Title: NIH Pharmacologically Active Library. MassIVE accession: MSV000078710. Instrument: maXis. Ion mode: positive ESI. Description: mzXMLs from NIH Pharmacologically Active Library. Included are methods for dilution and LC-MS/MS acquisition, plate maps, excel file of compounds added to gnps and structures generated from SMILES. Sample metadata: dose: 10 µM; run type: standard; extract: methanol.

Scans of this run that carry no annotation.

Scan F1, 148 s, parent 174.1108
strong (>30%): 71.9680 103.0559 107.0419 112.9553 118.0590 128.0466 138.9531 144.0771 156.9573 169.0692

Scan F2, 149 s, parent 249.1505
strong (>30%): 105.0660 131.0836 136.0714 142.8442 149.0135 193.9832 196.9216 239.9162
medium (5-30%): 154.0780

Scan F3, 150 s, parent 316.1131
strong (>30%): 107.0516 113.0061 123.0877 167.0329 191.0284 231.0500 246.0592 260.0538 269.1010 286.0744

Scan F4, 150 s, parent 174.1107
strong (>30%): 91.0667 114.0941 121.0492 128.0500 130.0601 142.0721 156.0409 156.9585 157.0769 172.0977

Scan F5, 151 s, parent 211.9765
strong (>30%): 136.0730 139.8908 150.9587 157.9787 170.9976 184.9646
medium (5-30%): 103.9590 170.9481

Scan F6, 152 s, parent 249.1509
strong (>30%): 107.9313 136.0715 137.0737 195.9174
medium (5-30%): 136.1217 196.9467

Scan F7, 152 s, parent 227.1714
strong (>30%): 47.9942 97.0657 114.0892 116.9737 128.9118 142.9774 156.9746 174.9923 179.0546 186.9595

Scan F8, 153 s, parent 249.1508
strong (>30%): 116.9415 135.1112 136.0730 137.0709 150.9245 194.0942
medium (5-30%): 190.9679
weak (<5%): 81.0440

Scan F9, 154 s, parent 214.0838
strong (>30%): 114.0878 136.0731 156.0609 167.0489 167.9557 175.0056 184.9674

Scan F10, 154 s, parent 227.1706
strong (>30%): 114.0916
medium (5-30%): 45.9373 90.9471 97.0638 106.9905 120.9507 126.0556 138.9579 156.9772 178.9083

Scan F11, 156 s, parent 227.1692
strong (>30%): 114.0900
medium (5-30%): 101.1394 109.0135 115.0966 142.1126 155.0109 166.9615 172.0482 174.9925 178.9163

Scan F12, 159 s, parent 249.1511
strong (>30%): 136.0728
medium (5-30%): 97.9068 137.0757 142.0722 145.0618 165.0817 171.0602 176.0235 199.0249 234.0458

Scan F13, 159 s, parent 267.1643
strong (>30%): 133.0636 145.0650 173.0574 190.0813
medium (5-30%): 135.0649 158.0764 162.9482 164.0734 170.0490 181.0980

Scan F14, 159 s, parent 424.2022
strong (>30%): 114.0921 153.0446 170.0469 198.0042 198.0401 198.0994 206.8875 216.0544 234.0700 314.1972

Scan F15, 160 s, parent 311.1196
strong (>30%): 50.0638 148.1184 170.0455 180.0282 188.0663 198.0422 198.9260 217.9211 258.0857 258.8985

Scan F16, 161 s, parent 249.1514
strong (>30%): 136.0716
medium (5-30%): 47.9625 116.9715 140.8955 141.0113 155.9688 157.9737 188.9242 189.1541 204.9024

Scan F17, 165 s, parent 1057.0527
strong (>30%): 136.0696 341.9647 741.6891 855.5400 943.9922 944.9896
medium (5-30%): 137.0731 244.7309 295.0889 853.0094

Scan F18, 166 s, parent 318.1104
strong (>30%): 91.0571 105.0708 115.0550 126.0098 161.0960 183.0934 198.0796 198.0992 260.0512 301.0128

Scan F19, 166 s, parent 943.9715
strong (>30%): 132.9910 211.0941 301.2339 367.9664 442.4704 501.5002 649.1879 678.7894 691.7263 745.6027

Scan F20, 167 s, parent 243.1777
strong (>30%): 99.0465 102.0925 103.0930 145.0512 202.1078
medium (5-30%): 102.0305 123.1155 162.0702 195.8645 197.1032

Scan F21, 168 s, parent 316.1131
strong (>30%): 102.0923 105.0419 107.0492 116.1085 119.0864 126.0086 154.0166 197.0828 216.0505 217.0321

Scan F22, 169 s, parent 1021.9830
strong (>30%): 265.1160 431.8169 502.7307 534.8509 607.9940 618.7548 818.7487 845.6827 943.9860 944.0060

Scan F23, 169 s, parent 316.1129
strong (>30%): 48.9392 99.0444 154.0182 157.0768 159.0712 168.0845 182.0203 216.1293 258.3252 260.0577

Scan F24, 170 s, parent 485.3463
strong (>30%): 102.0898 302.1892 303.1991 380.9997
medium (5-30%): 93.0757 269.9864 289.9146 313.2027 400.8477 424.2838

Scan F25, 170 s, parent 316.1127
strong (>30%): 105.0741 115.0364 116.1103 145.0650 151.0149 169.0846 176.0893 192.0861 216.1228 272.0638

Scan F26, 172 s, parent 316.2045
strong (>30%): 99.0435 102.0894 159.0675 216.1226
medium (5-30%): 107.0482 115.0394 144.0665 176.0962 184.1669 260.0603

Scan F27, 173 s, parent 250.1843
strong (>30%): 64.9530 100.0773 110.1218 116.1033 145.0509 146.0546 189.0803 198.1805 198.9267 200.0005

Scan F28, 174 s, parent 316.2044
strong (>30%): 92.0590 115.0389 116.1057 141.0208 159.0641 216.1235
medium (5-30%): 102.0927 117.1106 122.9972 154.0336

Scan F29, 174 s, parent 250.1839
strong (>30%): 102.0912 114.0920 116.1079 123.1174 160.0897 168.9270 198.1890 202.1058 212.9170 216.9323

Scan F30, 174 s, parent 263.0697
strong (>30%): 103.0410 106.0291 106.0496 129.0428 129.0454 132.9337 145.0400 155.0456 172.0455 206.9161

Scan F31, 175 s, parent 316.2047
strong (>30%): 102.0913 116.1075 197.0836
medium (5-30%): 94.0615 119.0841 126.0265 136.9217 143.1250 145.0459 218.0172

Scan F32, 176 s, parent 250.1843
strong (>30%): 102.0902 116.1072 123.1169
medium (5-30%): 120.0832 129.1130 142.1250 145.1394 156.1404 167.9246 246.1091

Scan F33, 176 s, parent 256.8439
strong (>30%): 84.0923 89.0362 102.0911 123.1195 139.0023 145.0493 145.9534 168.9631 202.1032 228.1312

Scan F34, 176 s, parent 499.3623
strong (>30%): 102.0963 116.1073 123.1148 158.9734 173.0049 211.9566 217.1372 336.4077 356.8758 374.3392

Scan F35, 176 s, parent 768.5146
strong (>30%): 136.0776 154.1175 184.1696 385.2705 386.2840 481.1058 585.3585 585.4067 590.5128 680.8442

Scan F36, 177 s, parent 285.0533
strong (>30%): 57.9469 100.9671 103.0740 119.9610 126.0577 145.0471 181.9292 183.1068 202.1065 228.1214

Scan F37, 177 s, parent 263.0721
strong (>30%): 81.9108 102.0922 103.0295 116.1055 129.0469 130.0490 134.0419 161.9079 163.0470 171.0502

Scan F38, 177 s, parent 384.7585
strong (>30%): 102.0915 202.1086 284.1862
medium (5-30%): 123.1149 142.9678 176.1790 197.0332 251.0482 302.1912 322.9177

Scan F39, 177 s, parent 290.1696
strong (>30%): 99.0424 102.0869 124.1077 129.0247 141.1151 145.0479 177.0149 202.1062 228.1244
medium (5-30%): 54.9385

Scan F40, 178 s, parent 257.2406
strong (>30%): 102.0905 123.1174 145.0506
medium (5-30%): 103.1043 120.0504 162.0740 198.0935 202.1033 204.1138 216.9555

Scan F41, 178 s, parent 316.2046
strong (>30%): 102.0911 123.1188
medium (5-30%): 95.0861 103.0960 105.0733 115.0359 128.1077 156.0160 202.1124 260.0657

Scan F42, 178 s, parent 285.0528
strong (>30%): 121.0360 123.1198 125.0942 145.0520 146.0520 161.9611 163.9760 171.0964 202.1024 228.1365

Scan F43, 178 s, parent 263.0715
strong (>30%): 129.0440
medium (5-30%): 116.1089 123.1169 142.0529 171.0426 172.9184 202.1085 216.9436 229.0730 234.9416

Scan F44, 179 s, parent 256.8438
strong (>30%): 102.0917 123.1159 128.1047 145.0530
medium (5-30%): 94.0615 101.0192 107.0872 109.1089 134.0973 202.1078

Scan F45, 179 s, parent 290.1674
strong (>30%): 79.0716 121.0666 123.1114 124.1103 131.0038 143.0909 196.9578 202.1036 224.9341 228.1124

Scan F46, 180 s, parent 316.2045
strong (>30%): 102.0919 123.1161
medium (5-30%): 63.9861 115.0408 147.0809 156.0124 217.0638 260.0519 263.0525 263.9119

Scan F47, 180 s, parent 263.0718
strong (>30%): 116.1107 129.0455 130.0485 145.0406 159.0596 171.0444 197.0434 202.1051 229.0726
medium (5-30%): 116.9866

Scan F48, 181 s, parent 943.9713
strong (>30%): 132.9864 251.0988 342.7122 413.9115 414.1869 415.8818 417.2590 427.5222 701.2444 772.8026

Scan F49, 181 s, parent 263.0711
strong (>30%): 102.0888 123.1190 129.0454 131.0639 159.0568 229.0705
medium (5-30%): 129.1152 143.0481 144.9188 155.0425

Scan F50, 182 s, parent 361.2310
strong (>30%): 102.0882 144.0790 147.9173 158.1013 168.0819 183.0018 229.0272 278.0020 329.3770 330.1907

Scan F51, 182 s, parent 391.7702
strong (>30%): 102.0928 116.1052 121.0995 123.1177 162.0675 211.9044 216.1293 284.1903 325.1463 389.2215

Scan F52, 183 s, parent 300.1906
strong (>30%): 99.0438 102.0901 143.0969 145.0494 159.0620 202.1052
medium (5-30%): 115.0353 116.1021 124.1212 245.1498

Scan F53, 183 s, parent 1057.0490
strong (>30%): 136.0723 229.0666 284.0951 285.0560 286.0610 698.7222 857.4221 935.5436 943.9900 948.5803

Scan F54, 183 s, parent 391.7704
strong (>30%): 46.9042 116.1078 123.1174 202.1072 211.0826 217.8712 252.9095 276.1205 307.2225 327.0768

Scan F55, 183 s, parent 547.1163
strong (>30%): 285.0575 286.0609
medium (5-30%): 115.9619 149.0695 185.0324 236.0537 268.0581 301.0234 445.1920 463.9605

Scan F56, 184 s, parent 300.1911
strong (>30%): 102.0924 116.0371 121.0996 123.1121 142.1233 143.0942 145.0480 162.9736 164.0247 202.1115

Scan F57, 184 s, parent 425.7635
strong (>30%): 184.1381 202.1067
medium (5-30%): 83.0662 123.1180 130.0105 143.0935 145.0477 227.1430 284.1893 324.2115

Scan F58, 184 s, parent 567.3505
strong (>30%): 145.0513 202.1063 204.1170 228.1221 312.8509 324.2189 328.2226 485.2792 486.2697
medium (5-30%): 286.0645

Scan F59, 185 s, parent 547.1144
strong (>30%): 285.0585
medium (5-30%): 115.9621 133.9730 194.0332 236.1026 321.0646 321.9247 341.2256 359.4375 410.8846

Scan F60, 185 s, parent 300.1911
strong (>30%): 99.0427 102.0909 123.1163 145.0486 202.1080 216.1243
medium (5-30%): 115.0390 209.9706 227.1306 243.9874

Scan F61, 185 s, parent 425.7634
strong (>30%): 102.0869 143.0992 202.1051 203.1030 243.1456 245.1474 285.1815 286.1855 324.2041 384.7503

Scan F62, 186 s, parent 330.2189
strong (>30%): 88.9930 96.0799 104.9946 115.0383 132.9176 143.0941 156.1031 165.1071 170.9507 171.0913

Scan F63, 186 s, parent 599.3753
strong (>30%): 102.0938 116.1121 184.1832 216.1246 217.1225 298.2035 298.2092 302.2034 385.2672 445.2589

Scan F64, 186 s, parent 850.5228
strong (>30%): 48.0604 153.9866 184.0967 226.9177 348.4214 410.8077 442.9310 485.2777 528.3232 850.5353

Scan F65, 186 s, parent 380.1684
strong (>30%): 165.0711
medium (5-30%): 78.9337 123.0247 145.0435 156.0882 194.1052 204.0486 232.1282 295.1299 302.1950

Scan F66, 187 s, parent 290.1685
strong (>30%): 124.1119
medium (5-30%): 91.0528 93.0698 103.0542 121.0636 125.1175 140.1092 142.1213 260.1636
weak (<5%): 96.0823

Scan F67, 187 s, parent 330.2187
strong (>30%): 116.1068 123.1182
medium (5-30%): 115.0400 124.9696 152.9435 160.0166 211.8523 253.0929 324.2104 330.2220

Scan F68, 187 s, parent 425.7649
strong (>30%): 95.0835 123.1170 126.0533 143.0917 145.0448 184.1314 202.1055 203.1077 297.6862 367.2488

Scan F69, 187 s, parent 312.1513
strong (>30%): 136.0033 153.0715 156.0533 166.0727 189.0801 207.0809 217.1195 276.9610 292.7752 307.0793

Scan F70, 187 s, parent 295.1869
strong (>30%): 102.0885 115.0699 122.0696 123.1170 135.0070 143.0940 146.0521 159.0659 202.1040 216.1208

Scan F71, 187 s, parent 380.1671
strong (>30%): 123.0229 165.0716
medium (5-30%): 102.0903 119.9196 123.0015 123.0832 150.9782 166.0727 194.1024 268.9703

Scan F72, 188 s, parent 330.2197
strong (>30%): 116.1063 123.1168
medium (5-30%): 82.0405 92.0710 115.0372 116.0669 117.1088 119.0840 142.1216 143.1225

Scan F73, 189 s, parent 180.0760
strong (>30%): 135.0786 142.9963 144.0622 151.0466 152.0696 158.9608
medium (5-30%): 159.0260

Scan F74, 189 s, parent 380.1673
strong (>30%): 95.0369 123.0231 124.0301 155.9960 165.0708 194.0967 217.9649 231.0497 301.0195 337.0519

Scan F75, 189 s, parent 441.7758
strong (>30%): 100.0532 102.0872 162.0776 202.1078 216.1263 284.1924 285.0583 285.1726 286.1818 397.3604

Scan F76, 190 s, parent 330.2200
strong (>30%): 116.1069 123.1158
medium (5-30%): 95.0866 101.0232 107.8568 115.0387 117.1103 142.1391 143.1273 163.0293

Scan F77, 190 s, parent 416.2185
strong (>30%): 123.1133 159.0670 202.1079 216.1229 242.1374
medium (5-30%): 99.0446 115.0420 130.1123 145.0539 217.1269

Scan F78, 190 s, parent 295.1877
strong (>30%): 102.0901 123.1132 145.0461 202.1073 228.1141
medium (5-30%): 99.0416 99.0543 126.0555 143.0903 216.1226

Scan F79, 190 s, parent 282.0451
strong (>30%): 123.1174 145.0514 159.0595 202.1062 258.1676
medium (5-30%): 93.0661 129.0429 143.0991 150.9293 216.1205

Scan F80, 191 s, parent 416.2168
strong (>30%): 102.0912 115.0404 145.0514 159.0645 202.1069 216.1222
medium (5-30%): 99.0469 123.1160 142.0579 241.2004

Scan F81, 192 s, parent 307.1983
strong (>30%): 99.0450 116.1076 123.1167 145.0485 202.1063
medium (5-30%): 95.0816 102.0888 115.0365 159.0652 202.1329

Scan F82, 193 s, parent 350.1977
strong (>30%): 99.0414 115.0365 123.1199 143.0955 145.0479 159.0604 202.1081 203.1178 216.1233 217.1283

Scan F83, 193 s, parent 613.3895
strong (>30%): 116.1066 123.1162 159.0587 274.9177 298.1975 374.0618 397.8924 399.2992 484.9069 553.1690

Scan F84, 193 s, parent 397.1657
strong (>30%): 109.0923 131.0881 132.0790 146.0953 152.9878 190.0893 253.9232 285.0667 287.1729 351.1679

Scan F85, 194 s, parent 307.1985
strong (>30%): 102.0895 116.1069 123.1175 145.0483 202.1059 216.1240
medium (5-30%): 101.0244 115.0402 140.1051 142.1314

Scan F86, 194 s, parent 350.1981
strong (>30%): 123.1184 145.0481 146.0544 202.1080 216.1245 232.1039 239.0885
medium (5-30%): 102.0873 152.0390 159.0688

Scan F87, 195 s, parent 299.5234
strong (>30%): 99.0425 102.0906 116.1080 123.1167 143.0931 145.0498 159.0645 202.1053 216.1236
medium (5-30%): 105.9963

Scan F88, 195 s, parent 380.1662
strong (>30%): 124.0257 165.0691
medium (5-30%): 56.0432 123.0267 181.0550 184.1102 184.1345 202.1076 282.8750 311.1700

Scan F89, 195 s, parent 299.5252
strong (>30%): 116.1082 143.0918 145.0482 202.1033
medium (5-30%): 99.0463 101.9516 102.0872 143.1345 159.0720 217.0052

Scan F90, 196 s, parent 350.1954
strong (>30%): 99.0423 127.0070 140.1380 143.0964 149.0256 168.1697 202.0971 203.1284 239.0947 311.1946

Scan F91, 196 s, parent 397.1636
strong (>30%): 118.0690 124.0434 130.0677 190.0880 351.1819
medium (5-30%): 119.0841 123.0148 201.0713 279.2645 352.1740

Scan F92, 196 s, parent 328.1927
strong (>30%): 115.0378 145.0482 162.0751 180.1402 193.0556 202.1073 216.1206 237.8826 267.8747 326.1664

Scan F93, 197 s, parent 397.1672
strong (>30%): 131.0767 144.8326 158.9959 190.0858 206.1035 209.1090 318.8710 351.1598 353.1629 359.9693

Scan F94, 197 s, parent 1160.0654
strong (>30%): 239.0863
medium (5-30%): 147.9995 181.0446 239.1305 241.0696 317.1389 655.9446 814.4828 849.9076 1093.5145

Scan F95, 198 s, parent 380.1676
strong (>30%): 123.0255 165.0717
medium (5-30%): 56.0328 112.1107 120.0439 124.0235 148.0578 216.8763 290.1555 295.1894

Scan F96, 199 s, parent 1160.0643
strong (>30%): 163.1870 239.0863 240.0989 241.0690
medium (5-30%): 216.1207 239.1553 245.0611 403.1866 867.6805 997.9403

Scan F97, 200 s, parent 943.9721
strong (>30%): 116.1057 218.9330 451.4797 480.4732 516.0232 558.7730 726.9705 797.6217 922.0046 943.9738

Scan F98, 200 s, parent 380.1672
strong (>30%): 123.0254 165.0698
medium (5-30%): 145.0460 147.0593 166.0716 194.0799 202.1086 235.9986 269.0610 338.0563

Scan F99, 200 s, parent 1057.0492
strong (>30%): 129.1108 132.1111 136.0735 368.6578 557.9030 562.6896 754.7887 894.5800 943.9858 944.9606

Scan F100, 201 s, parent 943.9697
strong (>30%): 135.0002 239.1032 285.0521 343.0960 353.1224 461.1397 572.2199 605.7934 639.4579 943.9697

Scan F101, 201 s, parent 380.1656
strong (>30%): 123.0249 165.0705
medium (5-30%): 124.1190 125.0409 147.0642 188.0964 194.0971 202.1059 202.1257 310.3845

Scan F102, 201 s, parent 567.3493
strong (>30%): 156.9524 202.1104 284.1872 285.2504 334.1012 407.2898 485.2872
medium (5-30%): 66.0031 166.1581 311.1880

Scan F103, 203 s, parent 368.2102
strong (>30%): 142.1219 160.0695 166.8636 239.0968 249.0875 285.1761 294.1441 296.1428 307.8855 358.6715

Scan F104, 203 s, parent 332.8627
strong (>30%): 93.0565 99.0454 118.0719 145.0434 156.1055 159.0645 182.1117 202.1092 216.1206 313.1957

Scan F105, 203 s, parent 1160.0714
strong (>30%): 239.0885
medium (5-30%): 160.9748 228.2117 231.0680 236.1269 238.1836 240.0907 241.0640 646.9329 725.6880

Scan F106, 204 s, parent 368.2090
strong (>30%): 294.1432
medium (5-30%): 110.0924 127.1101 140.9157 156.9171 248.9303 249.0999 251.1390 295.1436 299.1369

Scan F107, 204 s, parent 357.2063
strong (>30%): 115.0382 123.1147 143.0924 145.0458 159.0645 202.1061 216.1222
medium (5-30%): 146.0558 156.0994 217.1214

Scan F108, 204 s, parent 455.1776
strong (>30%): 131.0789 132.9633 135.1086 239.0882 241.0580 438.0806
medium (5-30%): 204.0455 245.1481 338.8577 383.1660

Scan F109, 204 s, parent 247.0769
strong (>30%): 89.0418 97.0499 103.0392 104.0466 115.0386 129.0473 130.0391 136.0867 173.0231 215.0507

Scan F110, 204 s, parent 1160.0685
strong (>30%): 239.0875
medium (5-30%): 81.0448 122.8426 135.0069 181.0441 240.0941 269.0688 312.1888 389.1075 1012.5355

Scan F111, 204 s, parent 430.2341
strong (>30%): 99.0447 216.1235
medium (5-30%): 99.0681 102.0902 115.0338 123.1118 185.1242 218.1177 222.9057 309.1648

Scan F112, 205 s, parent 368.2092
strong (>30%): 294.1415
medium (5-30%): 96.1286 112.0706 145.0506 147.0616 206.9502 236.9870 284.1753 293.9888 295.1463

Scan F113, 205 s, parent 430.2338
strong (>30%): 159.0644 216.1223
medium (5-30%): 99.0445 102.0879 110.0778 115.0389 123.1167 160.0689 217.1244 242.1400

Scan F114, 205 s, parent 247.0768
strong (>30%): 104.0508 129.0677 130.0464 131.0590 133.0644 142.0531 144.0527 146.0111 171.0391 176.9461

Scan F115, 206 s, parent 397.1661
strong (>30%): 117.0662 118.0645 132.0811 155.0776 189.9130 190.0846 317.0468 351.1693 352.1710
medium (5-30%): 134.9838

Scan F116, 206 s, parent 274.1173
strong (>30%): 58.0334 82.0983 100.9872 123.0254 144.9164 159.0512 160.9874 165.0702 230.0669
medium (5-30%): 124.0235

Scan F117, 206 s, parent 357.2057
strong (>30%): 70.0043 102.0923 116.1056 151.0932 154.0977 182.9238 202.1019 232.9567 241.9582 272.0376

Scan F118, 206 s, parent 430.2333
strong (>30%): 99.0454 102.0899 115.0387 123.1156 159.0656 216.1217
medium (5-30%): 104.0239 217.1249 242.1383 376.8192
